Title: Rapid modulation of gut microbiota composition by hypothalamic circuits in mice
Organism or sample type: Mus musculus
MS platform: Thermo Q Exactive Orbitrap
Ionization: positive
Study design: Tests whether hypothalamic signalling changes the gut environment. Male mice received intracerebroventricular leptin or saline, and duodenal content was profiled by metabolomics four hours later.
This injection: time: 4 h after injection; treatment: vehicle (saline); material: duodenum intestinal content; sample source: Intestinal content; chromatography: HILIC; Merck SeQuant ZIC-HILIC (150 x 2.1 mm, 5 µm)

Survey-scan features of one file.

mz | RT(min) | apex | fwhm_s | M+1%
79.9897 | 0.16 | 3.8e5 | 17 | -
67.0418 | 0.16 | 2.7e5 | 22 | -
225.9594 | 0.16 | 4.7e4 | 39 | -
95.0578 | 0.27 | 3.9e4 | 29 | -
83.0802 | 0.38 | 1.6e5 | 23 | -
81.0422 | 0.38 | 1.1e5 | 33 | -
88.0756 | 0.43 | 4.8e5 | 20 | -
64.0160 | 0.49 | 9.8e5 | 43 | -
62.0603 | 0.49 | 1.9e5 | 42 | -
105.0423 | 0.54 | 1.1e6 | 36 | -
72.0808 | 0.54 | 6.1e5 | 33 | -
108.0681 | 0.54 | 5.9e5 | 36 | -
122.0963 | 0.54 | 5.1e5 | 30 | -
79.9898 | 0.54 | 3.8e5 | 26 | -
60.0810 | 0.54 | 2.9e5 | 43 | -
131.0814 | 0.54 | 3.8e4 | 30 | -
105.0425 | 0.65 | 8.0e5 | 23 | -
95.0634 | 0.65 | 5.3e4 | 16 | -
81.0640 | 0.65 | 4.8e4 | 40 | -
103.0947 | 0.65 | 3.8e4 | 53 | -
298.2737 | 0.71 | 2.4e5 | 16 | -
300.2892 | 0.71 | 8.6e4 | 13 | -
369.3512 | 0.93 | 1.1e6 | 14 | 27
372.3104 | 0.93 | 8.2e5 | 17 | -
355.2838 | 0.93 | 6.2e5 | 17 | -
228.1956 | 0.93 | 3.4e5 | 17 | -
377.3212 | 0.93 | 1.5e5 | 20 | -
171.1491 | 0.98 | 1.1e6 | 17 | -
207.1590 | 0.98 | 8.4e5 | 17 | -
224.1855 | 0.98 | 6.9e5 | 27 | -
180.1017 | 0.98 | 5.5e5 | 14 | -
424.3050 | 0.98 | 4.4e5 | 17 | -
139.1117 | 0.98 | 4.0e5 | 10 | -
251.1850 | 0.98 | 3.3e5 | 24 | -
391.2840 | 0.98 | 2.6e5 | 14 | -
212.1280 | 0.98 | 2.3e5 | 14 | -
337.2369 | 0.98 | 2.2e5 | 10 | -
355.2474 | 0.98 | 1.8e5 | 33 | -
143.1067 | 0.98 | 1.6e5 | 10 | -
339.2526 | 0.98 | 1.3e5 | 10 | -
226.1646 | 0.98 | 1.3e5 | 33 | -
280.2631 | 0.98 | 1.2e5 | 24 | -
351.2161 | 0.98 | 1.1e5 | 33 | -
209.1383 | 0.98 | 9.9e4 | 34 | -
211.1691 | 0.98 | 8.6e4 | 10 | -
165.1121 | 0.98 | 7.0e4 | 30 | -
370.2582 | 0.98 | 5.7e4 | 20 | -
182.1386 | 0.98 | 4.7e4 | 40 | -
158.0811 | 0.98 | 3.6e4 | 20 | -
60.0447 | 1.04 | 1.1e6 | 14 | -
84.0574 | 1.04 | 9.8e5 | 17 | -
291.1699 | 1.04 | 9.7e5 | 10 | -
261.1264 | 1.04 | 9.7e5 | 10 | -
140.1069 | 1.04 | 8.3e5 | 17 | -
210.1487 | 1.04 | 8.3e5 | 17 | -
256.1751 | 1.04 | 7.8e5 | 13 | -
137.0457 | 1.04 | 7.7e5 | 14 | -
342.2381 | 1.04 | 7.4e5 | 10 | -
144.0477 | 1.04 | 5.6e5 | 17 | -
61.0399 | 1.04 | 5.4e5 | 14 | -
239.1485 | 1.04 | 5.1e5 | 17 | -
130.0498 | 1.04 | 4.3e5 | 14 | -
300.2012 | 1.04 | 3.4e5 | 17 | -
372.2485 | 1.04 | 3.2e5 | 10 | -
245.1492 | 1.04 | 3.1e5 | 10 | -
358.2330 | 1.04 | 2.3e5 | 10 | -
285.2168 | 1.04 | 2.1e5 | 27 | -
277.1542 | 1.04 | 2.1e5 | 20 | -
115.0865 | 1.04 | 2.0e5 | 14 | -
388.2535 | 1.04 | 2.0e5 | 17 | -
520.3306 | 1.04 | 1.8e5 | 24 | -
186.1488 | 1.04 | 1.7e5 | 20 | -
259.1648 | 1.04 | 1.7e5 | 10 | -
288.1549 | 1.04 | 1.6e5 | 10 | -
330.2017 | 1.04 | 1.3e5 | 20 | -
101.0709 | 1.04 | 1.3e5 | 14 | -
489.2760 | 1.04 | 1.1e5 | 17 | -
270.1907 | 1.04 | 8.6e4 | 27 | -
517.3635 | 1.04 | 8.4e4 | 17 | -
283.1747 | 1.04 | 5.5e4 | 20 | -
175.1320 | 1.04 | 5.4e4 | 30 | -
279.1369 | 1.10 | 1.1e6 | 17 | -
149.0743 | 1.10 | 7.0e5 | 17 | -
328.2224 | 1.10 | 4.0e5 | 13 | -
219.0796 | 1.10 | 2.8e5 | 17 | -
413.2752 | 1.10 | 2.5e5 | 10 | -
300.1914 | 1.10 | 1.5e5 | 13 | -
208.1331 | 1.10 | 1.2e5 | 24 | -
324.2893 | 1.10 | 7.5e4 | 33 | -
181.1334 | 1.10 | 7.1e4 | 27 | -
326.3047 | 1.10 | 4.4e4 | 24 | -
144.9821 | 1.15 | 1.3e6 | 23 | -
144.1018 | 1.15 | 6.3e5 | 13 | -
136.1120 | 1.15 | 3.8e5 | 10 | -
112.0757 | 1.15 | 2.1e5 | 33 | -
261.1438 | 1.15 | 1.0e5 | 26 | -
482.3291 | 1.15 | 7.1e4 | 13 | -
234.1850 | 1.21 | 1.4e6 | 10 | -
217.1181 | 1.21 | 6.7e5 | 16 | -
123.0852 | 1.21 | 1.6e5 | 20 | -
